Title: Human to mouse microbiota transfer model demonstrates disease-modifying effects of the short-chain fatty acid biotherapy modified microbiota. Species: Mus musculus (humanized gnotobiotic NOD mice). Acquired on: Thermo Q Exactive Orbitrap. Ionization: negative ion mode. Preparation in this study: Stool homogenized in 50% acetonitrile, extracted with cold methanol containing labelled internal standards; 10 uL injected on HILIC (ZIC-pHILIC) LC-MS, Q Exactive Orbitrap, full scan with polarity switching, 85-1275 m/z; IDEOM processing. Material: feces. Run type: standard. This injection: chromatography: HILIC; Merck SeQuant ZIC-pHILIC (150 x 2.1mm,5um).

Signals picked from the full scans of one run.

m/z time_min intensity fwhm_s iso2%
313.0967 3.31 1.4e5 26 -
717.4822 3.32 8.7e4 18 -
370.2128 3.32 4.1e4 23 -
409.2261 3.32 4.0e4 14 -
155.1075 3.34 3.1e4 14 -
111.0563 3.36 1.4e5 4 -
163.0622 3.36 1.4e5 7 -
120.0566 3.36 1.3e5 4 -
92.0253 3.36 1.2e5 4 -
138.0672 3.36 1.2e5 7 -
110.0358 3.36 1.2e5 7 -
133.0519 3.36 1.0e5 9 -
147.0674 3.36 9.1e4 6 -
371.2380 3.36 8.8e4 23 -
131.0359 3.36 8.4e4 7 -
186.0782 3.36 8.3e4 5 -
97.0406 3.36 7.3e4 4 -
118.0409 3.36 7.2e4 11 -
172.0625 3.36 4.4e4 6 -
121.0406 3.36 4.3e4 7 -
114.0195 3.36 3.2e4 10 -
307.2278 3.37 7.3e4 22 -
307.1578 3.37 5.9e4 14 -
349.1297 3.37 4.6e4 19 -
411.1040 3.37 3.5e4 13 -
115.0036 3.37 3.0e4 7 -
187.0975 3.39 6.8e4 29 -
96.9598 3.39 3.6e4 17 -
451.2954 3.39 3.1e4 9 -
399.2683 3.40 4.9e4 23 -
263.1290 3.40 4.6e4 20 -
291.8951 3.40 3.9e4 16 -
372.2208 3.40 3.3e4 19 -
299.2584 3.42 1.3e5 20 -
249.1498 3.42 7.6e4 36 -
333.2211 3.42 6.4e4 17 -
337.3303 3.42 5.3e4 25 -
270.2520 3.42 3.1e4 15 -
407.2235 3.44 3.4e4 9 -
254.2205 3.45 8.1e4 16 -
385.2542 3.45 7.3e4 22 -
283.2307 3.45 4.6e4 23 -
348.8828 3.45 4.0e4 83 -
358.2245 3.45 3.7e4 12 -
269.2484 3.47 1.3e5 25 -
209.0849 3.47 9.6e4 11 -
277.1444 3.47 7.3e4 22 -
379.2154 3.47 7.2e4 18 -
145.9835 3.47 5.9e4 46 -
189.6059 3.47 4.3e4 16 -
407.2000 3.47 3.5e4 21 -
248.0798 3.48 1.1e5 18 -
343.2062 3.48 9.0e4 19 -
305.2493 3.48 5.6e4 30 -
255.1968 3.48 5.0e4 23 -
327.1806 3.48 4.5e4 45 -
282.9106 3.48 3.6e4 10 -
451.3611 3.48 3.4e4 8 -
85.0293 3.48 3.3e4 13 -
111.0562 3.50 1.5e5 4 -
315.0751 3.50 1.2e5 20 -
159.0668 3.50 1.1e5 4 -
133.0519 3.50 1.1e5 7 -
131.0358 3.50 1.0e5 7 -
125.0355 3.50 9.9e4 6 -
92.0253 3.50 9.8e4 3 -
113.0356 3.50 9.4e4 6 -
111.0198 3.50 9.1e4 7 -
147.0675 3.50 9.1e4 6 -
118.0410 3.50 8.6e4 6 -
98.0246 3.50 7.8e4 7 -
130.0409 3.50 7.2e4 8 -
201.0774 3.50 6.7e4 10 -
188.0960 3.50 6.5e4 12 -
121.0406 3.50 5.6e4 12 -
309.2066 3.50 5.3e4 25 -
339.2176 3.50 3.9e4 19 -
261.1497 3.50 3.9e4 17 -
100.9890 3.50 3.7e4 4 -
129.0305 3.50 3.5e4 12 -
269.2121 3.51 1.4e5 23 -
252.0733 3.51 6.8e4 10 -
242.2205 3.51 6.5e4 22 -
214.1894 3.51 4.7e4 18 -
278.2489 3.51 4.4e4 28 -
298.0476 3.51 4.3e4 30 -
395.2008 3.51 4.2e4 22 -
251.2015 3.51 4.0e4 14 -
195.1389 3.53 8.9e4 15 -
225.1856 3.53 8.7e4 22 -
299.1880 3.53 6.0e4 8 -
253.0754 3.53 4.4e4 21 -
357.2220 3.55 1.1e5 21 -
278.2207 3.55 7.7e4 23 -
144.9813 3.55 3.8e4 21 -
742.4988 3.55 3.2e4 8 -
148.0516 3.56 1.5e5 6 -
132.0566 3.56 1.1e5 6 -
222.1134 3.56 5.3e4 20 -
267.2328 3.56 5.2e4 24 -
